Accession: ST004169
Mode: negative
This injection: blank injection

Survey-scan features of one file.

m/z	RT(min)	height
210.0409	1.34	1.0e5
352.0404	1.37	1.7e5
80.0103	1.37	1.1e5
112.0025	1.37	9.2e4
268.0101	1.37	8.2e4
216.9989	1.40	1.3e5
393.0584	1.40	1.3e5
324.0264	1.40	8.1e4
193.0252	1.43	1.6e5
92.0239	1.43	1.4e5
132.9370	1.43	1.4e5
91.0490	1.43	1.0e5
395.0456	1.43	1.0e5
278.0420	1.46	1.6e5
275.0314	1.46	1.5e5
162.0292	1.46	1.4e5
116.0782	1.46	1.2e5
280.2349	1.46	1.1e5
210.0252	1.46	1.1e5
204.0167	1.46	1.1e5
337.0213	1.46	1.1e5
289.0104	1.50	1.3e5
102.0182	1.50	1.0e5
266.0308	1.50	9.8e4
189.0233	1.53	1.6e5
331.0311	1.53	1.4e5
103.9974	1.53	1.3e5
368.0350	1.57	1.5e5
152.0701	1.57	1.4e5
260.0422	1.57	1.2e5
137.5087	1.57	1.1e5
308.9918	1.57	1.0e5
269.2473	1.60	1.7e5
251.0506	1.60	1.3e5
237.0043	1.60	1.1e5
131.0109	1.60	8.8e4
177.0118	1.63	1.2e5
295.0204	1.63	1.1e5
271.2268	1.66	1.8e5
139.0132	1.66	1.4e5
